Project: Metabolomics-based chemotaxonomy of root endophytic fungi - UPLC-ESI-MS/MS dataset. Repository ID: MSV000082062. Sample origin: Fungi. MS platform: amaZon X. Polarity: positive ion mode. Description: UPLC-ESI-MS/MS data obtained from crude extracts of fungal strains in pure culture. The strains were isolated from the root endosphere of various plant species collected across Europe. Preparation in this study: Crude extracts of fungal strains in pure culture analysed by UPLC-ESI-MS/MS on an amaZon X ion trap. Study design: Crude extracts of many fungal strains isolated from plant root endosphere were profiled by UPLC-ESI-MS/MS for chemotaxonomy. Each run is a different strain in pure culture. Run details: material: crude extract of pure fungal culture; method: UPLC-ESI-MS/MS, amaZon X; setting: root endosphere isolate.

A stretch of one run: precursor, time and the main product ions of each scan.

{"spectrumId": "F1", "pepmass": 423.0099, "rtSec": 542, "ions": {"223.127": 18, "247.119": 17, "249.123": 34, "251.137": 17, "265.124": 21, "267.149": 40, "269.158": 30, "369.230": 12, "385.229": 14, "387.201": 26, "403.203": 100, "404.213": 35, "405.241": 85, "406.249": 12}}

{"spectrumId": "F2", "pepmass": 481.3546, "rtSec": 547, "ions": {"238.185": 14, "239.222": 7, "247.114": 5, "267.141": 100, "268.147": 20, "326.129": 27, "327.156": 90, "328.182": 15, "385.235": 6, "403.227": 20, "421.246": 62, "422.218": 13, "463.245": 19, "464.209": 6}}

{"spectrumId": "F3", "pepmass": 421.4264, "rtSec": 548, "ions": {"223.111": 13, "247.083": 12, "249.116": 15, "264.108": 13, "265.130": 32, "266.127": 15, "267.138": 34, "347.151": 12, "375.251": 10, "384.198": 12, "385.207": 23, "402.224": 72, "403.249": 100, "404.244": 25}}

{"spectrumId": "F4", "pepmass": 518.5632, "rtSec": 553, "ions": {"184.020": 100, "185.013": 6, "500.245": 81, "501.298": 24, "502.320": 3}}

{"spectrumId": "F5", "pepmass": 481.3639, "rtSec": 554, "ions": {"249.141": 15, "263.111": 18, "267.119": 65, "307.133": 22, "326.147": 32, "327.144": 44, "403.206": 57, "404.228": 16, "420.220": 18, "421.228": 100, "422.255": 25, "462.178": 32, "463.161": 47, "464.269": 38}}

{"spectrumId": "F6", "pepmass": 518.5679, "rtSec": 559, "ions": {"184.010": 100, "185.023": 6, "258.027": 1, "457.122": 2, "499.212": 1, "500.281": 77, "501.278": 23, "502.276": 3}}

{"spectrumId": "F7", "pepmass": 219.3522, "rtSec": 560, "ions": {"107.085": 15, "109.100": 37, "121.059": 13, "135.072": 100, "137.068": 62, "145.106": 36, "147.191": 10, "159.047": 11, "161.055": 20, "163.072": 40, "175.058": 6, "177.131": 11, "200.954": 18, "201.181": 27}}

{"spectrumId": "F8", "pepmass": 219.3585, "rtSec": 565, "ions": {"105.136": 6, "123.121": 5, "135.046": 100, "137.046": 48, "145.121": 27, "159.024": 16, "163.108": 44, "173.147": 7, "175.079": 24, "176.043": 11, "189.990": 12, "191.115": 8, "201.107": 34, "202.085": 9}}

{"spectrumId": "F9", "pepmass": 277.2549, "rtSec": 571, "ions": {"109.068": 4, "135.154": 10, "147.013": 4, "149.092": 12, "159.096": 4, "163.119": 5, "177.070": 4, "189.118": 4, "208.062": 100, "209.086": 7, "235.156": 4, "241.153": 7, "257.164": 8, "259.174": 7}}

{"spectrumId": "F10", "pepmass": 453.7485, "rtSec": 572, "ions": {"158.053": 9, "160.070": 3, "175.100": 100, "176.055": 14, "194.104": 16, "279.126": 5, "335.194": 10, "336.316": 4, "362.267": 9, "417.018": 3, "417.218": 5, "435.204": 15, "436.223": 28, "437.309": 10}}

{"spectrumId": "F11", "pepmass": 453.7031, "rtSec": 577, "ions": {"158.076": 10, "175.107": 100, "176.128": 13, "279.106": 20, "281.120": 12, "298.117": 41, "299.156": 16, "312.124": 9, "355.257": 11, "417.245": 11, "434.283": 9, "435.224": 47, "436.227": 39, "437.248": 16}}

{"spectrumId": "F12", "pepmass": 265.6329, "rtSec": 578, "ions": {"121.111": 16, "135.121": 32, "149.013": 18, "155.019": 47, "159.150": 31, "167.024": 22, "173.112": 25, "176.988": 23, "209.062": 21, "210.010": 100, "229.177": 75, "247.028": 35, "247.204": 19, "248.989": 16}}

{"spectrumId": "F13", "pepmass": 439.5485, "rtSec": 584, "ions": {"213.137": 20, "237.196": 8, "265.073": 26, "266.182": 12, "267.092": 100, "268.094": 25, "283.119": 38, "284.139": 55, "285.147": 72, "286.206": 9, "293.220": 8, "403.190": 25, "404.196": 16, "421.208": 73}}

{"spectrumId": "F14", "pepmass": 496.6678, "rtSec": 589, "ions": {"144.096": 1, "236.109": 10, "237.159": 1, "419.252": 2, "437.210": 2, "478.345": 100, "479.313": 34, "480.311": 5}}

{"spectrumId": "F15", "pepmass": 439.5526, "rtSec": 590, "ions": {"223.153": 11, "241.178": 10, "265.164": 22, "266.161": 12, "267.155": 85, "268.181": 14, "283.145": 27, "284.170": 39, "285.135": 62, "286.148": 12, "403.241": 26, "404.259": 10, "421.237": 100, "422.266": 24}}

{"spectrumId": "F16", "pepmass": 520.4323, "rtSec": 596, "ions": {"184.040": 32, "415.167": 1, "431.264": 4, "432.255": 2, "433.320": 1, "502.311": 100, "503.258": 27, "504.218": 2}}

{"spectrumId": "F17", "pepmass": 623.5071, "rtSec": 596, "ions": {"349.122": 36, "369.121": 34, "423.167": 85, "424.221": 41, "477.216": 100, "478.284": 90, "495.189": 64, "496.284": 56, "551.167": 83, "552.206": 26, "569.193": 99, "604.201": 34, "605.305": 40, "606.304": 37}}

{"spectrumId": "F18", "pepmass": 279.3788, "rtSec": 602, "ions": {"109.052": 11, "121.101": 25, "135.093": 31, "145.048": 16, "149.092": 26, "158.983": 11, "163.082": 12, "177.105": 39, "181.084": 18, "191.069": 20, "201.115": 13, "208.086": 100, "209.113": 17, "210.196": 11}}

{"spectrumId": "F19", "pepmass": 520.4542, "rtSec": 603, "ions": {"183.998": 45, "185.060": 7, "238.085": 4, "246.991": 2, "279.991": 3, "416.320": 4, "441.341": 4, "460.367": 3, "461.199": 6, "501.197": 6, "502.270": 100, "503.287": 42, "504.097": 2, "504.432": 2}}

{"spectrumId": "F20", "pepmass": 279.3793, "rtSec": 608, "ions": {"121.083": 15, "135.070": 14, "137.138": 8, "145.117": 15, "149.041": 27, "159.105": 13, "173.070": 10, "177.096": 33, "181.080": 10, "191.073": 25, "201.111": 8, "207.039": 29, "208.057": 100, "209.062": 30}}

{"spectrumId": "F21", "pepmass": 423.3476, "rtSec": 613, "ions": {"225.137": 10, "249.129": 21, "251.129": 26, "252.120": 4, "267.151": 18, "268.148": 5, "269.135": 100, "270.133": 17, "359.213": 4, "387.230": 8, "389.252": 3, "404.133": 4, "405.235": 42, "406.296": 9}}

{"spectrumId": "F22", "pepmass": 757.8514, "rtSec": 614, "ions": {"287.145": 20, "331.128": 21, "375.175": 26, "419.209": 35, "463.254": 25, "479.223": 23, "507.225": 100, "508.230": 16, "523.201": 42, "524.175": 13, "551.249": 22, "645.253": 37, "685.325": 38, "686.324": 19}}

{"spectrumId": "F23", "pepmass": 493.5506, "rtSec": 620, "ions": {"155.040": 4, "171.042": 8, "183.084": 5, "199.047": 7, "242.992": 14, "244.054": 4, "261.063": 3, "287.139": 7, "290.085": 3, "381.167": 100, "382.193": 10, "421.191": 5, "422.098": 3, "435.260": 8}}

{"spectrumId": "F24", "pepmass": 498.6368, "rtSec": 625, "ions": {"200.031": 2, "236.098": 11, "237.155": 1, "480.342": 100, "481.318": 30, "482.355": 6}}

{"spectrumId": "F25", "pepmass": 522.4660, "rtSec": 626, "ions": {"184.049": 100, "185.005": 6, "418.268": 1, "433.229": 8, "433.350": 1, "434.258": 3, "463.221": 1, "504.315": 91, "505.255": 25, "506.311": 3}}

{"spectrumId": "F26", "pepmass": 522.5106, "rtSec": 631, "ions": {"184.026": 100, "185.057": 9, "383.131": 3, "419.374": 3, "434.285": 5, "439.710": 2, "455.147": 2, "461.216": 4, "497.898": 2, "503.258": 3, "504.290": 97, "505.317": 31, "506.293": 4, "507.803": 2}}

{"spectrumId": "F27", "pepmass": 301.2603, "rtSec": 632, "ions": {"119.020": 4, "164.928": 6, "170.930": 15, "187.022": 4, "188.928": 5, "197.158": 6, "245.018": 100, "246.041": 16, "253.040": 15, "257.022": 12, "281.119": 17, "281.741": 10, "282.223": 23, "283.897": 6}}

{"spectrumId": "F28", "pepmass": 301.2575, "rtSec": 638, "ions": {"120.964": 34, "190.138": 22, "211.022": 35, "218.021": 35, "227.152": 27, "245.079": 100, "245.948": 25, "255.156": 23, "263.065": 44, "277.710": 26, "281.177": 40, "282.207": 27, "283.235": 25, "295.303": 32}}

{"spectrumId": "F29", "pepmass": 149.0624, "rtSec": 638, "ions": {"129.896": 100}}

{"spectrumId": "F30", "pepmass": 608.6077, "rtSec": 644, "ions": {"236.213": 2, "478.335": 45, "479.356": 19, "480.360": 4, "496.337": 100, "497.323": 36, "498.311": 3}}

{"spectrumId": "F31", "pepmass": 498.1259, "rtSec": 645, "ions": {"236.158": 12, "237.061": 1, "281.171": 1, "393.272": 1, "409.252": 2, "437.237": 3, "453.220": 1, "465.315": 1, "478.320": 40, "479.390": 17, "480.332": 100, "481.341": 34, "482.312": 2}}

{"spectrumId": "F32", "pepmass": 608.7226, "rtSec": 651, "ions": {"236.143": 3, "478.363": 47, "479.414": 14, "480.315": 8, "496.305": 100, "497.299": 31, "498.308": 18}}

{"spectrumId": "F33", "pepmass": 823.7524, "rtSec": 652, "ions": {"423.182": 41, "477.223": 21, "478.242": 11, "569.179": 55, "570.280": 17, "623.231": 100, "624.200": 18, "677.324": 49, "678.198": 14, "695.352": 24, "751.283": 42, "752.226": 25, "769.286": 75, "770.330": 24}}

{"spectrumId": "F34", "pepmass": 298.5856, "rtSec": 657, "ions": {"183.171": 15, "254.209": 23, "268.334": 100}}

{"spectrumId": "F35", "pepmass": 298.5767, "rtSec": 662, "ions": {"133.146": 18, "135.110": 3, "163.018": 2, "177.169": 16, "184.178": 14, "192.954": 3, "227.210": 30, "237.178": 10, "243.241": 23, "268.146": 14, "279.085": 100, "282.239": 7}}

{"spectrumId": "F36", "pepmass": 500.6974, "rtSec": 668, "ions": {"236.117": 11, "237.085": 1, "359.181": 1, "480.533": 1, "481.378": 10, "482.371": 100, "483.345": 32, "484.384": 5}}

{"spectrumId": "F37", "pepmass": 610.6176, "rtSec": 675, "ions": {"236.125": 2, "480.345": 40, "481.381": 15, "482.358": 2, "497.357": 2, "498.361": 100, "499.332": 27, "500.311": 3}}

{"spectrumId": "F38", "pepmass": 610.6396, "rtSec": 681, "ions": {"236.049": 2, "480.328": 51, "481.344": 15, "482.406": 4, "498.366": 100, "499.348": 32, "500.344": 5, "539.262": 1, "592.295": 2, "594.251": 1}}

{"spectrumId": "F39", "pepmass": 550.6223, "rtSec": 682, "ions": {"168.076": 2, "170.996": 2, "236.068": 100, "237.043": 12, "238.042": 9, "248.025": 1, "272.095": 4, "276.007": 2, "294.106": 16, "295.103": 2, "448.306": 2, "504.363": 7, "532.267": 3, "533.271": 2}}

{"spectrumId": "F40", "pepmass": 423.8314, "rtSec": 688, "ions": {"211.127": 33, "225.122": 7, "249.135": 10, "251.093": 10, "267.123": 14, "268.151": 100, "269.158": 79, "270.185": 9, "281.144": 10, "349.147": 6, "365.166": 64, "405.293": 7, "407.262": 31, "408.205": 11}}

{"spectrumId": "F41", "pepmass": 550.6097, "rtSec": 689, "ions": {"233.027": 10, "236.082": 100, "237.064": 15, "294.093": 10, "393.035": 12, "421.188": 13, "422.138": 11, "439.257": 37, "506.111": 17, "531.056": 10, "531.280": 11, "532.272": 39, "533.216": 28, "534.225": 17}}

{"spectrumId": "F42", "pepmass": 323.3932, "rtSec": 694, "ions": {"162.897": 77, "197.896": 27, "216.115": 34, "220.115": 33, "239.099": 74, "269.960": 44, "271.084": 44, "281.209": 29, "290.180": 58, "295.210": 100, "296.334": 49, "299.084": 67, "305.208": 69, "305.990": 34}}

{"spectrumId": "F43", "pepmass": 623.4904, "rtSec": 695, "ions": {"293.163": 1, "323.134": 100, "324.150": 16, "372.943": 1, "476.209": 1, "479.263": 3, "480.288": 1, "519.328": 1, "589.241": 1, "590.253": 1, "606.286": 46, "607.246": 14}}

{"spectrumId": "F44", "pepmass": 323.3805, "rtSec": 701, "ions": {"135.044": 55, "156.077": 73, "176.897": 32, "221.022": 43, "229.147": 43, "249.115": 34, "261.080": 50, "265.100": 49, "275.122": 38, "291.209": 66, "301.146": 37, "303.185": 100, "304.114": 44, "305.247": 63}}

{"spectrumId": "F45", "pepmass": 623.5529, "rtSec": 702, "ions": {"308.070": 3, "323.166": 33, "324.210": 8, "479.164": 3, "480.296": 4, "498.369": 3, "563.289": 4, "578.220": 6, "590.282": 7, "604.337": 14, "605.116": 5, "605.315": 5, "606.264": 100, "607.285": 25}}

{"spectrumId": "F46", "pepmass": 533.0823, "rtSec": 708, "ions": {"349.222": 17, "355.177": 11, "369.146": 10, "419.156": 11, "433.123": 85, "434.130": 47, "447.046": 16, "448.181": 14, "475.152": 10, "478.221": 10, "513.287": 31, "514.327": 16, "516.332": 14, "531.360": 100}}

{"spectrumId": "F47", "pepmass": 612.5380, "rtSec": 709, "ions": {"368.744": 1, "391.320": 1, "481.271": 2, "481.493": 1, "482.386": 35, "483.379": 15, "484.288": 3, "498.352": 2, "499.366": 13, "500.365": 100, "501.376": 24, "502.341": 4, "593.293": 3, "595.404": 3}}

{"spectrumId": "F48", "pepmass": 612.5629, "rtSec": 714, "ions": {"236.178": 1, "331.996": 2, "332.151": 1, "333.091": 3, "482.392": 33, "483.358": 11, "484.380": 3, "499.424": 1, "500.385": 100, "501.360": 30, "502.387": 2, "593.294": 1}}

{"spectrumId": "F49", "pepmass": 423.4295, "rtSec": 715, "ions": {"225.138": 10, "235.092": 5, "249.119": 38, "250.074": 7, "251.147": 26, "263.100": 4, "267.080": 17, "268.165": 5, "269.112": 100, "270.113": 18, "377.264": 6, "387.200": 7, "405.243": 46, "406.228": 23}}

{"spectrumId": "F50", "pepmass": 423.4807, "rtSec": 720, "ions": {"225.146": 7, "249.129": 24, "250.109": 10, "251.126": 19, "252.078": 8, "267.140": 27, "268.167": 10, "269.160": 100, "270.124": 18, "387.215": 8, "404.190": 9, "405.210": 61, "406.293": 17, "407.310": 8}}

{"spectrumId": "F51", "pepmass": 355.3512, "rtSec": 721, "ions": {"156.153": 4, "162.115": 4, "172.991": 4, "214.190": 6, "245.045": 4, "256.960": 4, "263.217": 21, "281.711": 5, "284.131": 5, "323.150": 100, "324.122": 20, "335.270": 4, "336.322": 9, "337.227": 25}}

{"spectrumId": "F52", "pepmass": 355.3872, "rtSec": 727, "ions": {"173.147": 9, "265.245": 13, "272.178": 14, "276.209": 10, "295.053": 10, "303.314": 12, "305.305": 14, "313.256": 16, "317.229": 19, "318.302": 16, "321.377": 14, "323.171": 100, "336.273": 10, "337.235": 32}}

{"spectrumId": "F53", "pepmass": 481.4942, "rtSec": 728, "ions": {"240.183": 8, "267.099": 5, "283.070": 18, "353.178": 6, "354.229": 10, "355.194": 45, "356.205": 8, "421.256": 8, "423.243": 5, "449.392": 4, "462.313": 6, "463.286": 18, "464.238": 5, "465.329": 100}}

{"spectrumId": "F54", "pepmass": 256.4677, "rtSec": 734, "ions": {"100.104": 10, "102.114": 100, "111.098": 10, "116.144": 18, "123.132": 6, "130.137": 17, "137.032": 6, "144.102": 15, "158.151": 7, "172.115": 12, "186.163": 12, "200.116": 7, "237.098": 9, "239.266": 5}}

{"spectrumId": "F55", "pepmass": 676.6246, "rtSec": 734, "ions": {"218.051": 10, "236.101": 8, "336.120": 63, "337.123": 17, "350.178": 31, "449.218": 15, "463.173": 20, "535.378": 9, "549.269": 50, "550.270": 10, "563.285": 100, "564.224": 19, "657.284": 20, "659.341": 10}}

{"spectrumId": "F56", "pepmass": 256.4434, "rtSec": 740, "ions": {"116.121": 24, "121.054": 9, "123.153": 13, "130.061": 11, "135.105": 10, "143.106": 13, "172.055": 10, "173.115": 19, "213.061": 16, "219.117": 33, "220.099": 10, "227.029": 10, "237.169": 100, "238.209": 17}}

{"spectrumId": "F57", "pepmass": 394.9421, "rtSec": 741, "ions": {"251.160": 31, "253.148": 12, "267.108": 23, "269.150": 44, "271.171": 14, "293.189": 44, "297.192": 14, "307.181": 16, "311.202": 85, "325.197": 15, "375.283": 87, "376.322": 24, "377.264": 100, "378.273": 23}}

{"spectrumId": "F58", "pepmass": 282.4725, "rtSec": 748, "ions": {"109.122": 8, "125.088": 6, "135.116": 16, "137.137": 8, "149.079": 19, "151.017": 7, "163.141": 11, "165.172": 8, "177.148": 8, "191.115": 8, "247.203": 100, "248.197": 18, "265.156": 57, "266.328": 9}}

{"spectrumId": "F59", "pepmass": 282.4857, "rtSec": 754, "ions": {"109.132": 8, "111.130": 6, "121.114": 8, "135.130": 13, "137.165": 6, "149.139": 17, "163.118": 13, "165.168": 6, "177.156": 11, "191.145": 7, "247.236": 100, "248.191": 14, "265.230": 75, "266.212": 12}}

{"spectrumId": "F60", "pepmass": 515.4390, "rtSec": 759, "ions": {"142.871": 3, "239.113": 3, "347.204": 4, "350.215": 48, "350.716": 23, "351.195": 3, "395.307": 100, "396.306": 26, "405.128": 3, "411.364": 5, "425.335": 2, "435.321": 26, "436.338": 6, "497.321": 2}}

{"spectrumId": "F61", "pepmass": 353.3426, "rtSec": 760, "ions": {"167.209": 18, "197.116": 14, "226.241": 15, "231.151": 18, "301.243": 34, "305.202": 28, "319.211": 16, "321.241": 14, "332.110": 40, "333.214": 42, "334.151": 100, "335.256": 34, "336.179": 75, "337.204": 27}}

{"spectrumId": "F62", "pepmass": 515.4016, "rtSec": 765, "ions": {"395.275": 72, "396.390": 9, "403.216": 30, "404.288": 12, "415.148": 9, "435.326": 100, "436.348": 20, "457.352": 16, "481.283": 10, "495.241": 13, "496.246": 9, "497.323": 19, "498.303": 56, "499.307": 10}}

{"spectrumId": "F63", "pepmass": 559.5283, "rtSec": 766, "ions": {"239.146": 3, "265.105": 2, "347.259": 2, "391.299": 3, "439.340": 100, "440.339": 22, "441.356": 3, "455.299": 4, "471.231": 3, "472.164": 1, "479.325": 26, "480.287": 8, "539.293": 2, "543.357": 2}}

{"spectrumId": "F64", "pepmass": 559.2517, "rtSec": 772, "ions": {"273.042": 5, "427.325": 2, "439.294": 21, "440.299": 5, "479.328": 11, "480.422": 2, "513.065": 2, "525.118": 2, "530.310": 2, "539.372": 100, "540.371": 60, "541.326": 12, "542.341": 4, "543.272": 3}}

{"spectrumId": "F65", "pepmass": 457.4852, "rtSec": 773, "ions": {"315.117": 36, "329.119": 28, "330.099": 35, "376.078": 52, "407.187": 27, "413.295": 69, "424.317": 30, "425.299": 31, "428.350": 29, "435.215": 28, "438.312": 94, "439.300": 100, "440.325": 47, "441.320": 46}}

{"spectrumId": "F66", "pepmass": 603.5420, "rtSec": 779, "ions": {"299.116": 4, "483.329": 100, "484.354": 32, "485.308": 6, "491.270": 5, "523.347": 24, "524.318": 16, "542.272": 4, "558.331": 4, "568.298": 7, "584.298": 12, "585.299": 14, "586.269": 17, "587.202": 7}}

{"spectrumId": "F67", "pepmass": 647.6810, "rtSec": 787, "ions": {"441.239": 10, "489.274": 5, "527.330": 100, "528.363": 28, "529.442": 6, "567.279": 6, "569.276": 5, "602.264": 5, "611.330": 8, "613.263": 11, "628.292": 14, "629.298": 26, "630.254": 12, "631.340": 8}}

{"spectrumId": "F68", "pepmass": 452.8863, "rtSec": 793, "ions": {"172.203": 6, "184.173": 6, "310.354": 11, "311.302": 2, "312.371": 100, "313.381": 21}}

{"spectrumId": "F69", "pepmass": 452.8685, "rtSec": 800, "ions": {"172.194": 5, "184.113": 5, "268.117": 2, "309.102": 3, "310.307": 11, "312.369": 100, "313.298": 17, "314.328": 6, "339.082": 3, "367.241": 2, "407.358": 4, "410.248": 3, "433.294": 9, "434.199": 4}}

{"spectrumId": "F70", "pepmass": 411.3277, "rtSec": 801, "ions": {"146.977": 4, "173.033": 19, "175.142": 9, "191.050": 21, "192.034": 4, "213.037": 7, "215.187": 9, "231.039": 5, "267.102": 6, "301.133": 5, "323.197": 5, "325.188": 4, "393.309": 100, "394.326": 35}}

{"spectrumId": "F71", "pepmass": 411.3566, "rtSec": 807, "ions": {"175.076": 4, "191.080": 16, "201.178": 5, "215.040": 5, "231.091": 4, "267.181": 7, "269.128": 5, "285.110": 5, "309.162": 4, "337.273": 5, "375.244": 5, "392.256": 5, "393.283": 100, "394.230": 20}}

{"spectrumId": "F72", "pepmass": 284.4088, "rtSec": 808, "ions": {"102.125": 12, "109.077": 7, "130.098": 7, "140.990": 8, "144.169": 8, "149.198": 7, "163.198": 14, "171.076": 7, "177.113": 8, "185.032": 11, "247.198": 100, "248.225": 8, "265.177": 92, "266.282": 20}}

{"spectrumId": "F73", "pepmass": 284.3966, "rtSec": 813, "ions": {"102.054": 48, "107.043": 10, "109.129": 18, "116.102": 16, "125.137": 10, "137.127": 11, "149.126": 13, "156.088": 8, "199.070": 15, "213.156": 10, "247.162": 79, "248.172": 12, "265.237": 100, "266.182": 19}}

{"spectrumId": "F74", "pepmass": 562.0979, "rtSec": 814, "ions": {"379.254": 46, "385.219": 32, "406.078": 18, "433.273": 39, "491.311": 22, "503.333": 22, "520.462": 21, "529.289": 19, "531.275": 20, "542.346": 52, "543.289": 47, "544.310": 47, "545.283": 100, "560.434": 19}}

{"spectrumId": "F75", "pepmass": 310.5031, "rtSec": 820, "ions": {"107.116": 6, "111.115": 7, "121.087": 6, "135.130": 13, "149.096": 13, "163.115": 10, "177.149": 6, "191.145": 7, "226.217": 6, "254.224": 7, "275.265": 100, "276.285": 20, "293.236": 89, "294.236": 8}}

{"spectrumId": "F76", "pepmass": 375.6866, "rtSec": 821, "ions": {"157.064": 11, "195.111": 7, "209.106": 16, "211.141": 7, "223.137": 30, "235.146": 8, "249.147": 100, "250.135": 37, "251.154": 75, "252.143": 11, "263.147": 7, "277.161": 15, "291.155": 13, "305.167": 10}}

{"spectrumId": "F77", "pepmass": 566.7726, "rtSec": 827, "ions": {"341.296": 90, "342.274": 13, "359.278": 4, "385.756": 11, "386.265": 4, "386.758": 4, "387.243": 100, "387.733": 41, "388.202": 47, "388.750": 9, "415.197": 5, "507.261": 7, "509.228": 4, "549.396": 3}}

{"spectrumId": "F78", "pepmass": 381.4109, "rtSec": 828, "ions": {"144.052": 11, "162.116": 16, "164.969": 25, "239.058": 15, "242.116": 9, "253.053": 9, "255.106": 21, "259.241": 11, "263.897": 13, "269.207": 13, "295.772": 14, "341.405": 13, "362.085": 17, "363.180": 100}}

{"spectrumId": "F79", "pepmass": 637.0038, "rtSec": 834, "ions": {"321.263": 50, "322.258": 14, "337.130": 52, "338.106": 13, "339.211": 100, "340.220": 16, "380.347": 25, "573.342": 8, "599.506": 14, "601.364": 13, "617.385": 13, "618.327": 14, "619.357": 54, "620.475": 30}}

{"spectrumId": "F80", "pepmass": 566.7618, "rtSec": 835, "ions": {"296.247": 15, "298.341": 28, "327.126": 17, "341.255": 24, "356.891": 22, "387.241": 36, "387.747": 20, "388.183": 15, "547.326": 61, "548.416": 49, "549.357": 49, "550.367": 22, "550.991": 18, "551.371": 100}}

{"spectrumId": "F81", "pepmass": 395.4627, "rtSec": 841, "ions": {"241.130": 9, "251.147": 32, "253.171": 12, "269.172": 40, "271.115": 15, "293.170": 45, "294.165": 9, "307.206": 18, "311.185": 100, "312.205": 21, "325.181": 17, "335.209": 10, "377.258": 93, "378.273": 24}}

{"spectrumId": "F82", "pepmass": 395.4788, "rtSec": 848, "ions": {"251.151": 21, "253.179": 9, "269.189": 32, "271.143": 11, "293.186": 33, "294.216": 10, "297.188": 9, "307.210": 25, "311.188": 100, "312.176": 18, "325.230": 15, "335.324": 8, "377.263": 78, "378.265": 21}}

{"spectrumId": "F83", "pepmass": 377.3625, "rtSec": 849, "ions": {"157.087": 69, "159.130": 100, "171.090": 98, "185.124": 30, "197.095": 36, "223.097": 31, "249.094": 58, "251.150": 100, "252.118": 34, "253.133": 48, "283.219": 27, "291.184": 26, "293.150": 87, "307.219": 32}}

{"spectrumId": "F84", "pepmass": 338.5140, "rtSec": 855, "ions": {"106.081": 4, "107.135": 2, "134.105": 100, "135.055": 14, "148.148": 2, "169.902": 2, "226.056": 6, "252.149": 5, "266.178": 28, "267.160": 50, "268.093": 9, "282.119": 5, "282.272": 2, "319.334": 3}}

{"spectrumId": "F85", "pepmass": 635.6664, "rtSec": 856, "ions": {"283.275": 60, "335.149": 47, "337.201": 67, "339.246": 55, "379.235": 32, "491.309": 39, "505.349": 50, "591.324": 45, "599.321": 80, "602.251": 36, "616.366": 62, "617.392": 100, "618.196": 60, "619.375": 38}}

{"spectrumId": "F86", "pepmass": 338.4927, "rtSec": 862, "ions": {"106.063": 8, "134.090": 100, "135.068": 7, "142.106": 7, "161.986": 9, "170.119": 9, "194.022": 6, "211.114": 7, "266.108": 35, "267.164": 75, "268.217": 17, "280.165": 11, "301.157": 8, "321.321": 6}}

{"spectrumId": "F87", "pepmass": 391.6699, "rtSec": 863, "ions": {"113.098": 6, "148.974": 100, "149.956": 10, "166.981": 18, "213.123": 3, "259.863": 2, "260.893": 2, "267.186": 4, "268.254": 3, "278.704": 9, "279.061": 38, "305.080": 3, "308.209": 2, "375.306": 2}}

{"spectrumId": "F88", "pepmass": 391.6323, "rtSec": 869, "ions": {"112.966": 10, "148.982": 100, "166.965": 26, "177.109": 11, "223.128": 8, "267.158": 12, "268.160": 20, "279.041": 36, "289.135": 14, "291.223": 7, "307.174": 16, "321.128": 9, "347.198": 6, "375.267": 10}}

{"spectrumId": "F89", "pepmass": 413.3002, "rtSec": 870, "ions": {"188.908": 14, "225.073": 23, "270.044": 18, "285.178": 28, "287.065": 12, "301.072": 36, "302.079": 16, "353.223": 19, "365.235": 12, "367.085": 12, "393.235": 100, "393.419": 24, "394.361": 59, "395.225": 33}}

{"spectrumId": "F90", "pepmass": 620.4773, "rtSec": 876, "ions": {"243.112": 27, "277.164": 25, "319.201": 27, "337.398": 61, "431.280": 31, "461.373": 93, "475.237": 35, "477.241": 27, "573.295": 43, "601.426": 100, "602.227": 28, "603.353": 41, "604.376": 29, "618.496": 37}}

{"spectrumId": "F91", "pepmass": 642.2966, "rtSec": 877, "ions": {"283.227": 33, "415.248": 11, "454.241": 13, "482.249": 11, "570.288": 10, "604.319": 14, "605.401": 100, "606.450": 58, "607.307": 15, "622.326": 15, "623.438": 18, "624.389": 24, "625.307": 15, "640.406": 14}}
